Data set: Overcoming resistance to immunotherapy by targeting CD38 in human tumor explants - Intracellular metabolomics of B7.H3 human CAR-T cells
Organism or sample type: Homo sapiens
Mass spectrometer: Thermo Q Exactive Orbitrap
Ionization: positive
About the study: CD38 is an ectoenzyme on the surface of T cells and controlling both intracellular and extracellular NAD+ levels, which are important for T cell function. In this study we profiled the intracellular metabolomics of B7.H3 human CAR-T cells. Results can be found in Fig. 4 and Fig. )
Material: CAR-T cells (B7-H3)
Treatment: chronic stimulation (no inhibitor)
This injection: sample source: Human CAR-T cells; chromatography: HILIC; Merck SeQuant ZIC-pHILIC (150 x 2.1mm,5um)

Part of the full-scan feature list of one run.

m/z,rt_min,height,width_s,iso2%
85.076,0.08,3.8e6,5,-
85.076,0.20,2.4e6,6,-
98.072,0.32,2.5e6,7,-
85.076,0.50,2.8e6,5,-
85.076,0.66,3.0e6,5,-
140.082,0.66,2.6e6,10,-
85.076,0.76,2.7e6,5,-
98.072,0.90,3.1e6,5,-
85.076,1.08,2.6e6,7,-
112.087,1.31,4.5e6,5,-
73.076,1.57,4.3e6,6,-
98.071,1.57,3.3e6,5,-
637.306,1.59,2.5e6,8,-
654.333,1.61,9.7e6,9,8
750.543,1.61,4.5e6,16,-
724.528,1.61,4.1e6,17,23
818.607,1.61,3.7e6,15,-
748.528,1.61,2.7e6,15,-
786.601,1.63,2.9e7,16,-
808.586,1.63,1.7e7,14,-
794.606,1.63,1.2e7,14,-
792.591,1.63,1.0e7,14,-
768.590,1.63,1.0e7,15,-
766.574,1.63,9.6e6,15,-
746.606,1.63,7.1e6,16,-
834.601,1.63,6.3e6,14,-
812.616,1.63,6.0e6,15,-
806.570,1.63,5.9e6,13,-
832.586,1.63,4.4e6,14,-
836.616,1.63,4.3e6,16,-
770.604,1.63,4.1e6,15,-
790.576,1.63,4.0e6,13,-
820.622,1.63,2.9e6,14,-
746.570,1.63,2.8e6,16,18
745.594,1.63,2.8e6,16,-
814.632,1.63,2.8e6,15,17
752.558,1.63,2.5e6,16,24
760.585,1.65,3.0e7,16,12
810.601,1.65,1.5e7,15,-
758.570,1.65,1.4e7,15,-
732.555,1.65,1.3e7,15,16
782.570,1.65,1.3e7,14,-
784.585,1.65,9.9e6,15,-
718.575,1.65,8.0e6,16,13
119.086,1.65,3.5e6,3,-
772.621,1.65,3.1e6,16,21
338.342,1.65,3.0e6,15,-
780.554,1.65,2.8e6,12,-
716.559,1.67,3.6e6,16,-
399.251,1.69,7.9e7,13,3
703.575,1.69,9.8e6,21,14
744.591,1.69,6.1e6,16,-
628.183,1.69,5.0e6,14,-
747.610,1.69,3.2e6,17,-
393.286,1.71,1.3e7,15,-
376.260,1.71,5.8e6,16,-
422.348,1.71,2.8e6,14,-
387.311,1.71,2.5e6,14,-
119.086,1.74,1.0e7,7,-
415.212,1.78,1.1e8,16,4
432.239,1.78,4.7e7,16,4
315.123,1.78,1.3e7,15,3
437.194,1.78,5.3e6,16,-
281.139,1.78,5.3e6,16,-
387.193,1.78,3.9e6,16,-
536.213,1.78,3.2e6,17,-
135.081,1.78,3.0e6,17,-
149.060,1.80,4.7e7,17,-
332.149,1.80,1.0e7,15,-
73.076,1.80,6.8e6,3,-
98.071,1.80,6.2e6,3,-
112.087,1.80,6.1e6,5,-
86.097,1.80,5.7e6,43,-
299.162,1.80,4.7e6,9,-
460.270,1.80,4.6e6,17,-
101.071,1.80,3.4e6,3,-
97.076,1.80,3.3e6,3,-
140.082,1.80,2.7e6,5,-
118.065,1.84,2.9e6,21,-
218.139,1.86,8.3e6,12,-
106.014,1.86,3.8e6,12,-
162.076,1.86,2.9e6,12,-
163.076,1.88,3.2e6,17,-
98.071,1.92,3.9e6,5,-
85.076,1.92,3.5e6,5,-
180.066,1.96,2.8e6,8,-
251.186,1.98,2.7e6,9,-
335.106,1.99,7.2e7,9,5
176.071,1.99,2.6e7,9,-
357.088,1.99,2.2e7,9,4
114.037,1.99,4.2e6,9,-
373.062,1.99,3.4e6,9,-
352.133,1.99,3.2e6,8,-
380.164,1.99,2.9e6,9,-
438.170,1.99,2.6e6,8,-
160.043,2.01,5.0e7,9,5
245.104,2.03,9.9e6,12,-
220.108,2.03,4.5e6,10,-
274.274,2.07,5.2e6,20,-
137.082,2.07,2.6e6,5,-
309.127,2.09,8.6e6,8,4
226.181,2.09,4.9e6,8,-
343.296,2.09,4.6e6,12,-
228.160,2.11,7.2e7,8,1
193.061,2.11,4.7e6,8,-
170.118,2.11,3.0e6,9,-
244.191,2.11,2.9e6,8,-
151.051,2.13,1.2e7,8,-
232.108,2.13,5.1e6,12,-
344.228,2.13,3.0e6,7,-
85.076,2.13,2.7e6,7,-
249.135,2.15,8.4e7,8,1
230.093,2.15,4.6e6,8,-
326.135,2.15,4.3e6,17,-
271.117,2.15,2.6e6,8,-
167.082,2.17,1.0e8,5,-
190.119,2.17,5.8e6,6,17
212.101,2.17,4.4e6,7,-
300.202,2.17,3.3e6,6,-
190.098,2.17,3.0e6,9,-
231.124,2.17,2.6e6,9,-
183.077,2.19,8.0e6,8,-
197.129,2.19,4.8e6,9,-
302.196,2.19,3.9e6,6,-
248.103,2.19,3.8e6,10,9
405.141,2.19,3.4e6,7,-
243.099,2.19,3.1e6,5,-
299.149,2.19,2.7e6,6,-
352.133,2.19,2.6e6,6,-
192.160,2.21,2.2e7,8,-
247.119,2.21,1.4e7,12,5
239.149,2.21,1.1e7,6,-
250.119,2.21,7.2e6,13,-
325.103,2.21,5.6e6,8,-
124.063,2.21,5.6e6,15,-
265.130,2.21,4.0e6,9,-
310.104,2.21,2.7e6,20,-
178.098,2.26,1.0e7,12,-
112.087,2.26,6.1e6,5,-
73.076,2.28,7.1e6,5,-
98.071,2.28,3.7e6,5,-
101.071,2.28,3.3e6,5,-
97.076,2.28,2.8e6,5,-
140.082,2.28,2.8e6,6,-
104.107,2.30,7.8e6,27,-
239.067,2.32,4.0e7,24,1
195.123,2.32,1.8e7,15,-
208.108,2.32,5.1e6,19,-
184.061,2.32,3.1e6,12,-
217.105,2.32,2.6e6,15,-
169.061,2.34,4.4e6,13,-
167.082,2.44,9.3e7,19,1
114.092,2.44,5.7e6,13,-
195.077,2.44,5.2e6,22,-
104.071,2.46,4.8e6,29,-
206.093,2.46,4.0e6,19,-
238.119,2.46,3.2e6,17,-
264.108,2.46,2.7e6,20,-
169.097,2.50,7.9e6,14,-
181.026,2.52,5.9e6,12,-
166.098,2.52,5.7e6,8,-
85.076,2.54,3.8e6,5,-
124.087,2.55,8.4e6,6,-
83.061,2.55,5.0e6,64,-
172.133,2.55,4.3e6,31,-
155.082,2.59,1.2e7,6,-
170.045,2.59,1.1e7,5,-
197.092,2.59,3.2e6,26,-
137.082,2.61,2.7e6,5,-
125.071,2.63,1.4e7,17,-
170.045,2.65,1.5e7,14,-
151.097,2.67,1.3e7,14,-
168.123,2.67,3.0e6,14,-
137.071,2.69,3.1e6,35,-
110.024,2.69,2.8e6,17,-
124.063,2.73,2.7e7,15,-
171.077,2.73,6.3e6,14,-
185.092,2.75,2.2e7,26,-
188.056,2.77,6.7e6,21,-
111.056,2.83,1.4e7,12,-
213.087,2.83,7.9e6,16,-
188.093,2.83,7.3e6,14,-
102.055,2.85,4.4e6,3,-
154.098,2.86,4.4e6,21,-
166.098,2.88,3.2e8,44,-
149.071,2.90,3.8e7,47,-
190.098,2.90,2.1e7,24,-
195.077,2.90,7.3e6,15,-
167.095,2.90,3.5e6,45,-
110.072,2.90,2.6e6,16,-
162.103,2.90,2.5e6,21,-
102.055,2.92,2.5e7,6,-
128.052,2.94,5.3e6,7,-
158.118,2.94,4.3e6,15,-
157.061,2.94,4.2e6,15,-
182.093,2.94,4.0e6,22,-
186.076,2.96,5.3e6,28,-
74.060,2.96,3.0e6,15,-
83.061,2.98,5.6e6,34,-
155.082,3.00,2.5e7,29,-
227.067,3.02,3.0e6,17,-
73.076,3.02,3.0e6,28,-
123.056,3.04,1.0e8,9,-
243.098,3.04,7.1e7,14,1
134.081,3.04,5.9e7,14,-
124.087,3.04,2.0e7,5,-
112.087,3.04,7.3e6,5,-
98.071,3.04,5.2e6,5,-
164.082,3.04,3.2e6,37,-
201.087,3.04,3.2e6,22,-
137.082,3.04,3.0e6,3,-
122.072,3.04,2.6e6,12,-
101.071,3.04,2.5e6,5,-
90.055,3.06,4.1e6,6,-
140.082,3.12,4.2e6,16,-
90.055,3.14,5.3e6,9,-
141.066,3.16,1.4e7,12,-
188.080,3.16,7.4e6,24,-
97.076,3.16,3.2e6,21,-
246.170,3.18,1.4e7,21,-
200.056,3.18,9.6e6,19,-
113.071,3.19,5.6e6,5,-
355.064,3.19,5.4e6,13,5
192.087,3.21,6.0e7,13,-
120.066,3.21,1.7e7,15,-
136.087,3.23,4.5e6,22,-
216.051,3.23,3.8e6,12,-
184.108,3.25,5.1e6,16,-
156.066,3.25,3.0e6,37,-
113.071,3.31,9.7e6,10,-
232.082,3.33,1.0e7,16,2
85.076,3.33,5.9e6,5,-
140.071,3.33,4.2e6,12,-
187.072,3.37,7.9e6,17,2
288.119,3.39,6.6e6,18,-
326.126,3.45,2.7e6,9,-
127.087,3.54,4.8e7,22,-
185.092,3.54,4.1e7,20,-
85.076,3.54,7.0e6,4,-
103.087,3.54,3.2e6,5,-
109.076,3.54,2.4e6,23,-
169.061,3.56,1.8e7,13,-
222.098,3.56,7.1e6,15,-
202.071,3.60,1.4e7,14,1
184.061,3.60,8.2e6,13,-
200.056,3.64,1.1e7,10,-
187.060,3.64,3.3e6,13,-
245.066,3.64,3.3e6,13,-
113.071,3.66,5.1e7,14,-
95.061,3.68,3.9e6,14,-
199.081,3.70,5.3e6,14,-
145.072,3.70,2.8e6,14,-
171.077,3.72,2.2e7,15,-
170.082,3.72,1.1e7,15,15
213.087,3.72,6.7e6,41,-
195.077,3.72,4.8e6,22,-
153.066,3.72,3.0e6,21,-
131.034,3.76,3.4e6,14,-
101.071,3.76,2.6e6,32,-
99.055,3.76,2.5e6,13,-
125.071,3.78,4.4e6,29,-
143.082,3.80,1.8e7,14,-
170.093,3.80,2.7e6,16,-
150.076,3.87,1.1e7,33,-
244.129,3.87,2.9e6,24,-
150.113,3.89,4.7e6,12,-
296.124,3.89,2.7e6,37,-
215.067,3.93,3.5e6,26,4
155.045,3.93,2.4e6,29,-
279.059,3.95,4.7e6,29,-
120.066,3.97,4.6e6,9,-
196.061,3.97,2.4e6,22,-
120.066,4.05,6.6e6,5,-
226.119,4.07,2.9e6,29,-
124.087,4.09,3.1e7,5,-
172.061,4.09,1.3e7,19,-
215.103,4.09,9.5e6,17,-
162.076,4.09,8.8e6,12,-
98.071,4.09,7.8e6,5,-
252.108,4.09,6.0e6,19,-
85.076,4.09,3.6e6,5,-
180.087,4.11,5.7e8,35,-
257.077,4.11,4.8e7,34,-
232.082,4.11,8.3e6,14,-
83.061,4.11,5.4e6,88,-
229.082,4.11,3.0e6,28,-
230.066,4.11,2.5e6,15,-
120.066,4.13,7.6e6,21,-
112.087,4.14,6.4e6,5,-
73.076,4.14,3.5e6,13,-
74.060,4.16,4.3e6,13,-
162.076,4.18,9.0e6,23,-
130.050,4.18,3.4e6,5,-
284.061,4.22,5.7e6,30,-
181.090,4.24,3.9e7,35,-
368.136,4.24,8.2e6,14,3
180.079,4.24,4.8e6,24,-
125.071,4.24,4.0e6,7,-
180.094,4.24,3.3e6,29,-
206.083,4.24,2.6e6,35,-
472.110,4.24,2.4e6,14,-
180.095,4.26,4.1e6,35,-
302.071,4.28,2.7e6,14,-
157.097,4.30,1.5e7,25,-
130.050,4.32,1.0e7,13,-
112.040,4.32,6.8e6,13,-
112.087,4.38,3.6e6,5,-
186.076,4.38,3.3e6,13,-
103.087,4.38,2.7e6,9,-
98.071,4.38,2.6e6,5,-
112.040,4.40,6.7e6,13,-
143.082,4.41,8.7e7,16,-
136.062,4.41,2.2e7,13,-
125.071,4.41,9.2e6,16,-
155.082,4.41,5.9e6,15,-
180.079,4.41,3.0e6,20,-
180.080,4.41,2.9e6,12,-
124.087,4.43,1.3e7,17,-
210.134,4.47,1.7e7,17,1
298.104,4.47,5.4e6,49,3
73.076,4.55,3.7e6,9,-
164.119,4.55,2.9e6,12,-
214.071,4.57,6.2e6,16,-
141.066,4.57,2.8e6,12,-
218.139,4.59,1.1e8,22,1
114.066,4.59,5.3e7,3,-
204.087,4.59,9.4e6,17,-
144.102,4.59,4.7e6,25,-
198.088,4.59,3.9e6,38,-
297.108,4.59,2.8e6,38,-
173.092,4.59,2.5e6,15,-
117.085,4.63,8.1e7,14,-
114.066,4.63,5.7e7,14,-
129.066,4.63,5.6e6,14,-
201.087,4.63,4.0e6,23,-
405.134,4.63,2.6e6,12,-
128.034,4.63,2.5e6,15,-
289.056,4.65,1.0e8,22,2
311.038,4.65,1.1e7,15,2
212.103,4.67,3.6e6,19,-
215.103,4.70,1.4e7,17,-
278.087,4.74,3.1e6,17,-
436.109,4.74,2.5e6,23,-
124.087,4.80,1.2e7,5,-
120.066,4.82,5.4e6,19,-
111.081,4.84,4.9e6,7,-
173.045,4.86,4.9e6,26,-
155.034,4.86,4.0e6,22,-
454.135,4.86,3.3e6,15,-
120.081,4.88,2.9e7,15,-
464.162,4.88,1.2e7,14,3
128.102,4.88,6.7e6,15,-
250.092,4.88,5.3e6,24,-
176.114,4.90,1.6e8,15,-
129.105,4.90,8.7e7,15,-
166.087,4.90,4.2e7,15,-
175.111,4.90,1.2e7,15,-
230.114,4.90,4.7e6,17,-
353.117,4.90,4.2e6,56,-
112.087,4.98,6.5e6,5,-
137.082,4.98,3.6e6,5,-
85.076,4.98,3.6e6,5,-
98.071,4.98,2.7e6,5,-
151.098,4.98,2.6e6,5,-
122.072,4.98,2.4e6,5,-
157.061,5.01,1.2e7,35,-
104.071,5.03,5.7e6,8,-
98.072,5.07,2.5e6,5,-
187.108,5.09,2.1e7,14,-
129.066,5.09,3.4e6,19,-
231.098,5.11,5.4e7,26,-
204.087,5.17,5.5e6,24,-
186.076,5.17,3.6e6,19,-
148.061,5.19,6.5e7,58,-
158.118,5.19,6.3e7,15,-
120.066,5.19,1.2e7,56,-
140.107,5.19,1.0e7,14,-
104.071,5.19,8.5e6,10,-
111.081,5.19,7.1e6,15,14
167.082,5.19,3.4e6,22,-
102.055,5.19,3.0e6,30,-
112.087,5.21,2.2e7,5,-
73.076,5.21,1.7e7,5,-
98.071,5.21,1.3e7,5,-
101.071,5.21,1.1e7,5,-
137.082,5.21,1.0e7,5,-
140.082,5.21,9.7e6,5,-
97.076,5.21,7.2e6,5,-
83.061,5.21,6.7e6,111,-
110.072,5.21,6.4e6,5,-
151.098,5.21,5.8e6,5,-
122.072,5.21,5.5e6,5,-
136.087,5.21,5.1e6,5,-
113.071,5.21,4.9e6,5,-
155.093,5.21,4.2e6,6,-
117.066,5.21,4.1e6,5,-
126.066,5.21,4.1e6,5,-
115.087,5.21,4.0e6,5,-
152.082,5.21,3.9e6,5,-
170.093,5.21,3.9e6,5,-
